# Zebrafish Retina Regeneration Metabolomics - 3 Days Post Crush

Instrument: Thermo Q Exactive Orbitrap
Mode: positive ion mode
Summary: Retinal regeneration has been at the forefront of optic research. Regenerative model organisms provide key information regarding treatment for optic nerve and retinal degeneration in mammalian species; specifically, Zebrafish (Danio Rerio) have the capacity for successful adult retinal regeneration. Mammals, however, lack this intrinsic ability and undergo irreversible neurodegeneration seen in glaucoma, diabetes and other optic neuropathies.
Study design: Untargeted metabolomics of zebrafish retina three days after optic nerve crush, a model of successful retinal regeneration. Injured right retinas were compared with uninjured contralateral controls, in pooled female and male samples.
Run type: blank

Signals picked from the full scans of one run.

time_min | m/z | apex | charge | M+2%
7.01 | 278.971 | 9.1e4 | - | -
7.03 | 176.983 | 5.1e6 | 1 | -
7.03 | 237.945 | 5.5e5 | - | -
7.03 | 236.222 | 2.8e5 | 1 | -
7.03 | 135.956 | 1.9e5 | - | -
7.03 | 84.081 | 1.7e5 | - | -
7.03 | 123.100 | 1.4e5 | - | -
7.03 | 228.007 | 9.3e4 | - | -
7.03 | 219.030 | 9.0e4 | - | -
7.03 | 157.988 | 8.4e4 | - | -
7.04 | 162.967 | 1.3e6 | 1 | -
7.04 | 311.895 | 3.9e5 | - | -
7.04 | 100.011 | 3.4e5 | - | -
7.04 | 117.946 | 2.7e5 | - | -
7.04 | 173.081 | 2.7e5 | - | -
7.04 | 99.959 | 1.6e5 | - | -
7.04 | 117.970 | 1.2e5 | - | -
7.04 | 220.198 | 9.9e4 | - | -
7.06 | 185.983 | 4.9e6 | 1 | -
7.06 | 144.957 | 3.6e6 | 1 | -
7.06 | 115.954 | 4.6e5 | - | -
7.06 | 116.962 | 1.8e5 | - | -
7.06 | 156.980 | 9.8e4 | - | -
7.08 | 334.911 | 4.9e5 | 1 | -
7.08 | 227.010 | 3.6e5 | - | -
7.08 | 293.885 | 3.2e5 | - | -
7.08 | 156.138 | 1.4e5 | - | -
7.08 | 199.994 | 8.5e4 | - | -
7.10 | 290.886 | 2.8e5 | - | -
7.10 | 348.927 | 2.6e5 | - | -
7.10 | 325.911 | 2.2e5 | - | -
7.10 | 308.897 | 1.7e5 | - | -
7.10 | 331.913 | 1.4e5 | - | -
7.16 | 135.101 | 5.0e6 | - | -
7.18 | 114.092 | 8.5e6 | - | -
7.18 | 184.073 | 4.9e5 | - | -
7.22 | 237.954 | 1.3e5 | - | -
7.23 | 135.101 | 4.9e6 | - | -
7.25 | 114.091 | 8.5e6 | - | -
7.25 | 267.936 | 8.2e4 | - | -
7.34 | 140.961 | 3.6e5 | - | -
7.34 | 181.988 | 3.3e5 | - | -
7.34 | 181.979 | 1.5e5 | - | -
7.34 | 153.948 | 9.9e4 | - | -
7.36 | 217.107 | 4.7e6 | - | -
7.36 | 154.977 | 1.5e6 | 1 | -
7.36 | 196.004 | 1.1e6 | 1 | -
7.36 | 163.968 | 7.2e5 | - | -
7.36 | 129.102 | 4.0e5 | 1 | -
7.36 | 206.992 | 2.6e5 | 1 | 65
7.36 | 149.953 | 2.1e5 | - | -
7.36 | 192.976 | 9.5e4 | - | -
7.37 | 204.995 | 4.7e5 | - | -
7.37 | 172.988 | 4.0e5 | - | -
7.37 | 165.965 | 4.0e5 | 1 | 60
7.37 | 190.979 | 1.7e5 | - | -
7.37 | 151.949 | 1.2e5 | - | -
7.39 | 184.045 | 2.1e5 | - | -
7.39 | 225.072 | 9.4e4 | - | -
7.41 | 165.051 | 2.5e6 | 1 | 13
7.41 | 142.035 | 1.6e6 | 1 | 14
7.41 | 124.024 | 1.2e6 | 1 | 14
7.41 | 151.035 | 6.0e5 | 1 | 12
7.41 | 166.051 | 3.2e5 | 1 | -
7.41 | 110.009 | 2.7e5 | - | -
7.41 | 128.019 | 2.4e5 | - | -
7.41 | 143.036 | 2.0e5 | - | -
7.41 | 206.077 | 1.9e5 | - | -
7.41 | 125.025 | 1.6e5 | - | -
7.41 | 183.061 | 1.6e5 | - | -
7.41 | 160.045 | 1.1e5 | - | -
7.41 | 202.056 | 8.5e4 | - | -
7.41 | 192.061 | 8.4e4 | - | -
7.44 | 114.091 | 8.2e6 | - | -
7.74 | 143.997 | 2.1e5 | - | -
7.74 | 224.011 | 9.2e4 | - | -
7.76 | 114.091 | 8.3e6 | - | -
7.76 | 135.101 | 4.6e6 | - | -
7.76 | 211.012 | 1.9e5 | - | -
7.76 | 204.019 | 1.0e5 | - | -
7.81 | 217.107 | 4.7e6 | - | -
7.81 | 135.101 | 4.6e6 | - | -
7.86 | 193.986 | 9.0e4 | - | -
7.92 | 264.938 | 9.2e4 | - | -
7.93 | 143.997 | 2.3e5 | - | -
7.95 | 142.948 | 1.2e5 | - | -
7.98 | 161.165 | 6.4e5 | 1 | -
7.98 | 90.977 | 1.8e5 | - | -
7.98 | 156.077 | 1.1e5 | - | -
8.00 | 302.937 | 8.5e4 | - | -
8.02 | 185.023 | 1.1e5 | - | -
8.02 | 326.908 | 1.0e5 | - | -
8.05 | 114.092 | 8.1e6 | - | -
8.05 | 125.986 | 3.2e6 | - | -
8.05 | 234.950 | 2.0e5 | - | -
8.05 | 180.978 | 9.9e4 | - | -
8.07 | 140.002 | 3.5e6 | - | -
8.07 | 207.989 | 1.9e5 | - | -
8.07 | 248.965 | 1.1e5 | - | -
8.09 | 114.091 | 8.2e6 | - | -
